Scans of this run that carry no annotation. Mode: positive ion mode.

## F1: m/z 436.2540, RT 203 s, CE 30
59.409; 64
66.702; 60
99.044; 100
101.060; 92
102.176; 62
103.289; 60
173.372; 59

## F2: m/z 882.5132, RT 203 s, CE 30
102.091; 13
184.073; 100
184.170; 6

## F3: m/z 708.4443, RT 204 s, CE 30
184.073; 100

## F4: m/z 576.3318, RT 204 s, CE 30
88.112; 4
119.085; 100
133.064; 17
263.129; 11

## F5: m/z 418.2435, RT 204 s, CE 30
50.916; 36
57.889; 44
59.060; 39
88.112; 91
97.065; 54
123.081; 43
265.253; 59
266.257; 100
292.253; 41
340.294; 82
407.852; 44

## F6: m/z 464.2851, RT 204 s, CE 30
88.112; 100
104.923; 74
208.026; 72
434.937; 70

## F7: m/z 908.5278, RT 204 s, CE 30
184.073; 100
725.464; 5

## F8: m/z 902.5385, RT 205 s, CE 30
184.073; 100

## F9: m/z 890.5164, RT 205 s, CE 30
184.073; 100

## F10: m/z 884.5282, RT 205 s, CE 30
184.073; 100

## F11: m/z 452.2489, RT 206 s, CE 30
89.059; 88
108.870; 35
123.117; 46
133.086; 100
239.147; 76

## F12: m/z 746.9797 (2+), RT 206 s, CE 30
166.159; 4
184.073; 100
184.170; 9
185.076; 6
202.107; 8
216.123; 16
385.271; 4
498.332; 8
539.370; 5
596.388; 11
596.893; 4
639.918; 10
640.425; 5
746.980; 62
1026.604; 4
1195.765; 7
1309.801; 8
1310.773; 5

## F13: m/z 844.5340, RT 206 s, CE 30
184.073; 100

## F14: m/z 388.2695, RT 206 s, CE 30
57.962; 32
88.112; 100
184.073; 42
201.827; 29

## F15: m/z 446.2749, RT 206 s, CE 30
88.112; 100
99.044; 34
109.102; 43
184.073; 45

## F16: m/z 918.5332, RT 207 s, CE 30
184.073; 100

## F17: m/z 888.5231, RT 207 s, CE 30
184.073; 100

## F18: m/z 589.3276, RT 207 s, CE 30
102.091; 100
119.085; 33
123.116; 45
164.209; 30
201.196; 25
202.109; 33
227.257; 32
282.927; 31

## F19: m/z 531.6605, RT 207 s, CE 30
119.085; 100
120.089; 7
133.065; 13

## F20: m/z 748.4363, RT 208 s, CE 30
184.073; 100

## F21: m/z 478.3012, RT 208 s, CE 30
61.922; 64
73.034; 71
88.112; 100
99.044; 84
384.233; 68
443.743; 69

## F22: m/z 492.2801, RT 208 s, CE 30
88.112; 68
114.843; 42
137.879; 39
199.083; 49
277.017; 35
363.172; 100
419.235; 49

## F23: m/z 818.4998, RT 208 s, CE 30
184.073; 100

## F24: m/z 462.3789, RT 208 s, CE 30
59.060; 64
88.112; 100
91.874; 57
97.065; 63
99.044; 95
123.117; 70
144.102; 97
265.252; 72

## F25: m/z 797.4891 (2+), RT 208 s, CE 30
166.159; 14
184.073; 86
184.169; 22
185.077; 11
202.107; 22
216.123; 61
285.181; 14
298.203; 11
360.165; 7
385.269; 9
476.322; 6
485.286; 9
548.344; 8
589.380; 13
589.882; 11
605.352; 13
629.337; 8
646.394; 9
689.929; 12
690.435; 21
746.938; 8
797.487; 100
1013.578; 6
1126.633; 8
1295.783; 14
1296.783; 8
1409.825; 9
1410.820; 12

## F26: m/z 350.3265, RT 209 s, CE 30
57.070; 41
71.085; 52
85.101; 37
89.060; 76
133.086; 41
151.097; 100
184.073; 33

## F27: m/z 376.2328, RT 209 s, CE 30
88.112; 81
97.065; 46
99.044; 76
120.058; 100
184.073; 49
189.155; 34
213.888; 37
283.174; 39

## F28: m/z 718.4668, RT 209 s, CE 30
184.073; 100
185.076; 6
718.464; 5

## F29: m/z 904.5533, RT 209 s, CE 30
184.073; 100
185.077; 9

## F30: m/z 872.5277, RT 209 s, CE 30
184.073; 100
872.524; 9

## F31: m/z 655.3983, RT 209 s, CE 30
84.080; 9
123.116; 27
184.073; 13
202.108; 19
216.123; 44
246.134; 35
265.234; 5
284.187; 6
284.684; 12
285.184; 14
325.722; 7
391.746; 9
393.086; 7
426.267; 6
432.784; 8
448.296; 8
485.286; 12
525.180; 11
526.186; 21
533.331; 7
548.341; 8
581.242; 21
582.246; 100
638.307; 57
655.393; 26

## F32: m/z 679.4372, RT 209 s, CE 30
184.073; 100
185.077; 12

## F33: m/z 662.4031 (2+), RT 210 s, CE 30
184.073; 100
216.123; 8
662.405; 15

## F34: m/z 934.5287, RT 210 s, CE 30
184.073; 100

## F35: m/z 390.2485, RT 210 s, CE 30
88.112; 100
102.128; 48
142.003; 51
184.073; 47
360.716; 52

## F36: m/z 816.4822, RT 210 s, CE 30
184.073; 100

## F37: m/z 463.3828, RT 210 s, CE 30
59.060; 76
60.933; 59
83.973; 54
88.901; 59
100.864; 59
109.101; 70
144.102; 100
184.072; 81

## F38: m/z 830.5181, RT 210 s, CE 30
184.073; 100

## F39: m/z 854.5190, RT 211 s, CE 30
184.073; 100
185.077; 5

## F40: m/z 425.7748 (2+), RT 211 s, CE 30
95.086; 10
109.101; 11
123.117; 30
125.058; 8
184.073; 22
184.133; 8
202.107; 21
226.111; 7
264.668; 21
284.186; 17
284.684; 32
285.183; 12
384.736; 44
385.237; 20
403.002; 7
425.775; 100
558.974; 7

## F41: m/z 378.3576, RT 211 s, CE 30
57.033; 90
78.076; 45
95.085; 48
97.065; 85
99.044; 100
101.060; 73
111.081; 61
113.059; 69
123.081; 83
162.975; 45

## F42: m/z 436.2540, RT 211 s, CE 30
54.065; 90
81.969; 84
105.032; 100
118.980; 80
242.787; 75

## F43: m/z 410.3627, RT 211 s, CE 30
57.002; 27
59.060; 52
127.112; 100
133.064; 46

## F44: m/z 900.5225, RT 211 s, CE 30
184.073; 100

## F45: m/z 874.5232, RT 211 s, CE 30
184.073; 100

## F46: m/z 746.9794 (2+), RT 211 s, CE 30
184.073; 100
184.170; 11
185.077; 7
202.108; 6
216.122; 10
498.334; 5
555.344; 6
639.917; 6
746.980; 46
1309.824; 4

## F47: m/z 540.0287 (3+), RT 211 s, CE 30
184.170; 8
202.108; 29
234.178; 9
284.186; 14
285.185; 8
327.203; 18
334.728; 42
335.231; 15
375.765; 23
376.270; 7
385.272; 11
402.209; 6
439.639; 8
467.348; 6
476.320; 13
476.817; 6
485.286; 19
486.288; 8
540.029; 100
567.363; 13
585.373; 21
618.413; 6
717.958; 36
718.463; 29
718.961; 18
768.470; 8
868.553; 18
869.565; 7

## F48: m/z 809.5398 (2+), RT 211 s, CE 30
166.159; 5
184.073; 53
184.169; 7
185.077; 4
202.107; 9
284.185; 7
285.179; 5
302.197; 5
367.257; 4
385.271; 16
467.343; 6
476.319; 4
485.285; 9
517.355; 9
617.903; 13
618.411; 6
658.944; 16
659.447; 11
668.445; 4
717.950; 3
718.462; 4
809.540; 100
850.549; 4
868.560; 5
1151.738; 13
1152.740; 6
1434.917; 23
1435.906; 15

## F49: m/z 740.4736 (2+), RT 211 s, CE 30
184.073; 100
184.170; 5
246.134; 8
476.320; 5
681.369; 6
740.466; 28

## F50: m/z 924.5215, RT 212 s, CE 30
184.073; 100

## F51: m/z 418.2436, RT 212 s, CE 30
59.060; 59
74.097; 68
88.112; 100
99.044; 82
340.292; 88

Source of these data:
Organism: Caenorhabditis elegans
Mass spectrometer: Thermo Orbitrap ID-X Tribrid
Study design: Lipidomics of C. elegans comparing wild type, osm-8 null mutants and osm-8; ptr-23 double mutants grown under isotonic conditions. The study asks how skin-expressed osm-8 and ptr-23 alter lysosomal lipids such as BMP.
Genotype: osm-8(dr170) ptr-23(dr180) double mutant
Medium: NGM plates with OP50, 51 mM NaCl
Method: positive mode lipidomics, C18
Material: whole worms (day 1 adults)
Time: day 1 adult
Project: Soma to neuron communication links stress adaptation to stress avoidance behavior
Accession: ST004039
